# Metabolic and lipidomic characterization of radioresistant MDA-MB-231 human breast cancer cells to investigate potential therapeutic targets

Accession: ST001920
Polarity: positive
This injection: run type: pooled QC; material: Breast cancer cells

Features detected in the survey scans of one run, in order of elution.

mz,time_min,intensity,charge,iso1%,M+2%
704.5,0.96,2.8e4,-,-,-
757.8,0.96,2.2e4,-,-,-
733.7,0.96,2.8e4,-,-,-
790.1,0.96,2.6e4,-,-,-
774.3,0.96,2.4e4,-,-,-
1080.7,0.96,2.4e4,-,-,-
685.0,0.96,1.9e4,-,-,-
642.1,0.96,1.8e4,1,64,-
780.4,0.96,1.8e4,-,-,-
798.7,0.96,2.8e4,-,-,-
798.0,0.96,2.4e4,-,-,-
684.0,0.96,2.3e4,-,-,-
577.6,0.96,2.3e4,-,-,-
1019.8,0.96,1.9e4,-,-,-
766.4,0.96,1.9e4,-,-,-
599.1,0.96,1.8e4,-,-,-
608.0,0.97,2.4e4,-,-,-
815.7,0.97,2.4e4,-,-,-
811.7,0.97,2.3e4,-,-,-
750.4,0.97,2.0e4,-,-,-
747.7,0.97,2.0e4,1,71,-
794.6,0.97,1.9e4,-,-,-
748.4,0.97,1.8e4,-,-,-
769.3,0.97,2.4e4,-,-,-
776.1,0.97,1.9e4,-,-,-
633.0,0.97,1.8e4,-,-,-
721.2,0.97,2.6e4,-,-,-
1112.9,0.97,2.3e4,-,-,-
624.0,0.97,2.1e4,-,-,-
1042.5,0.97,2.1e4,-,-,-
769.5,0.97,1.8e4,-,-,-
784.1,0.97,1.8e4,-,-,-
811.6,0.97,2.3e4,-,-,-
985.1,0.97,2.0e4,-,-,-
784.5,0.97,3.5e4,-,-,-
824.7,0.97,2.9e4,-,-,-
718.5,0.97,2.7e4,-,-,-
770.5,0.97,2.0e4,-,-,-
844.9,0.97,2.0e4,-,-,-
820.9,0.98,2.5e4,-,-,-
1155.9,0.98,1.8e4,-,-,-
894.7,0.98,1.8e4,-,-,-
733.5,0.98,3.6e4,-,-,-
768.4,0.98,3.1e4,-,-,-
1169.1,0.98,2.4e4,-,-,-
641.7,0.98,2.4e4,-,-,-
1014.8,0.98,2.3e4,-,-,-
522.5,0.98,2.2e4,-,-,-
811.3,0.98,2.2e4,-,-,-
1038.0,0.98,2.1e4,-,-,-
747.5,0.98,1.9e4,-,-,-
816.9,0.98,3.0e4,-,-,-
791.0,0.98,2.5e4,-,-,-
797.5,0.98,2.1e4,-,-,-
1043.0,0.98,2.0e4,-,-,-
986.3,0.98,2.0e4,-,-,-
1129.5,0.98,2.0e4,-,-,-
943.8,0.98,1.8e4,-,-,-
598.1,0.98,1.8e4,-,-,-
564.4,0.98,2.7e4,-,-,-
808.6,0.98,2.6e4,-,-,-
833.5,0.98,2.3e4,-,-,-
706.4,0.98,2.1e4,-,-,-
835.0,0.98,1.9e4,-,-,-
744.5,0.98,1.9e4,-,-,-
812.3,0.98,1.9e4,-,-,-
835.6,0.98,1.8e4,-,-,-
832.1,0.98,2.5e4,-,-,-
593.7,0.99,2.5e4,-,-,-
1035.3,0.99,2.2e4,-,-,-
627.2,0.99,2.2e4,-,-,-
783.7,0.99,2.1e4,-,-,-
744.7,0.99,1.8e4,-,-,-
758.1,0.99,3.0e4,-,-,-
685.9,0.99,2.8e4,-,-,-
613.0,0.99,2.8e4,-,-,-
610.2,0.99,2.7e4,-,-,-
1169.4,0.99,2.5e4,1,48,-
985.5,0.99,2.4e4,-,-,-
598.7,0.99,2.0e4,-,-,-
775.4,0.99,1.9e4,-,-,-
622.8,0.99,1.7e4,-,-,-
918.3,0.99,1.7e4,-,-,-
592.7,0.99,3.1e4,-,-,-
1088.5,0.99,2.1e4,-,-,-
836.5,0.99,2.0e4,-,-,-
522.5,0.99,2.0e4,-,-,-
1170.0,0.99,1.9e4,-,-,-
564.2,0.99,2.6e4,-,-,-
832.1,0.99,2.4e4,-,-,-
703.3,0.99,1.9e4,-,-,-
591.1,0.99,1.8e4,-,-,-
564.8,0.99,1.8e4,-,-,-
821.3,0.99,2.1e4,-,-,-
622.8,0.99,1.7e4,-,-,-
594.6,1.00,3.3e4,-,-,-
774.6,1.00,2.7e4,-,-,-
799.0,1.00,2.6e4,-,-,-
810.3,1.00,2.1e4,-,-,-
564.3,1.00,2.9e4,-,-,-
810.4,1.00,2.7e4,-,-,-
1014.5,1.00,2.6e4,-,-,-
734.0,1.00,2.4e4,-,-,-
834.5,1.00,2.2e4,-,-,-
1168.4,1.00,2.2e4,-,-,-
770.6,1.00,2.0e4,1,71,-
704.6,1.00,2.0e4,-,-,-
843.2,1.00,1.9e4,-,-,-
597.2,1.00,1.7e4,-,-,-
718.4,1.00,2.6e4,-,-,-
823.0,1.00,2.6e4,-,-,-
686.2,1.00,2.5e4,-,-,-
1033.8,1.00,2.0e4,-,-,-
777.0,1.00,1.8e4,-,-,-
1041.7,1.00,1.8e4,-,-,-
565.0,1.00,1.8e4,-,-,-
1069.0,1.00,1.7e4,1,83,-
831.4,1.00,1.7e4,-,-,-
504.6,1.01,3.0e4,-,-,-
834.0,1.01,2.4e4,-,-,-
798.6,1.01,2.4e4,-,-,-
590.6,1.01,2.3e4,1,55,-
607.4,1.01,2.0e4,-,-,-
806.1,1.01,1.8e4,-,-,-
734.5,1.01,3.0e4,1,50,-
795.6,1.01,2.7e4,-,-,-
796.7,1.01,2.7e4,-,-,-
615.2,1.01,2.2e4,-,-,-
537.2,1.01,2.1e4,-,-,-
752.4,1.01,1.9e4,-,-,-
986.5,1.01,1.9e4,-,-,-
766.4,1.01,1.7e4,-,-,-
609.1,1.01,3.1e4,-,-,-
595.5,1.01,2.7e4,-,-,-
832.6,1.01,2.6e4,-,-,-
825.8,1.01,1.8e4,-,-,-
825.5,1.01,1.8e4,-,-,-
594.4,1.01,3.1e4,-,-,-
609.4,1.01,2.8e4,-,-,-
641.2,1.01,2.7e4,-,-,-
772.6,1.01,2.5e4,-,-,-
703.5,1.01,2.4e4,1,63,-
735.4,1.01,2.0e4,-,-,-
776.2,1.01,1.8e4,-,-,-
811.8,1.01,1.8e4,-,-,-
895.3,1.01,3.1e4,-,-,-
578.3,1.01,2.8e4,-,-,-
1039.1,1.01,2.3e4,-,-,-
624.8,1.01,2.3e4,-,-,-
748.3,1.01,2.1e4,1,58,-
609.0,1.02,3.5e4,-,-,-
833.1,1.02,3.1e4,-,-,-
720.7,1.02,3.0e4,-,-,-
762.6,1.02,2.8e4,-,-,-
831.4,1.02,1.9e4,-,-,-
600.9,1.02,1.8e4,-,-,-
579.5,1.02,2.8e4,-,-,-
798.5,1.02,2.5e4,-,-,-
1058.7,1.02,2.0e4,-,-,-
627.4,1.02,1.9e4,-,-,-
960.5,1.02,1.7e4,-,-,-
628.2,1.02,1.7e4,-,-,-
895.6,1.02,3.5e4,-,-,-
790.1,1.02,2.8e4,-,-,-
828.6,1.02,1.7e4,-,-,-
1043.2,1.02,1.7e4,1,99,-
812.7,1.02,1.8e4,-,-,-
577.2,1.02,2.2e4,-,-,-
809.3,1.02,2.1e4,-,-,-
1034.7,1.03,2.7e4,-,-,-
784.2,1.03,2.7e4,-,-,-
768.5,1.03,2.4e4,-,-,-
590.6,1.03,1.9e4,-,-,-
1086.4,1.03,1.9e4,-,-,-
601.0,1.03,1.8e4,-,-,-
984.4,1.03,1.7e4,-,-,-
782.6,1.03,3.3e4,-,-,-
895.7,1.03,3.3e4,1,84,-
1014.3,1.03,2.8e4,1,62,-
508.7,1.03,2.8e4,-,-,-
824.4,1.03,2.3e4,-,-,-
791.2,1.03,2.2e4,-,-,-
1061.7,1.03,2.1e4,-,-,-
922.5,1.03,2.0e4,-,-,-
537.3,1.03,1.9e4,-,-,-
747.3,1.03,1.8e4,-,-,-
692.4,1.03,1.8e4,-,-,-
598.8,1.03,1.7e4,-,-,-
596.0,1.03,2.3e4,-,-,-
748.3,1.03,2.0e4,-,-,-
685.1,1.03,2.5e4,-,-,-
614.9,1.03,2.2e4,-,-,-
825.3,1.03,2.1e4,-,-,-
944.9,1.03,1.7e4,-,-,-
746.4,1.03,3.3e4,-,-,-
625.0,1.03,2.8e4,-,-,-
823.1,1.03,2.2e4,-,-,-
810.2,1.03,2.0e4,-,-,-
721.7,1.03,1.8e4,-,-,-
536.9,1.03,1.8e4,-,-,-
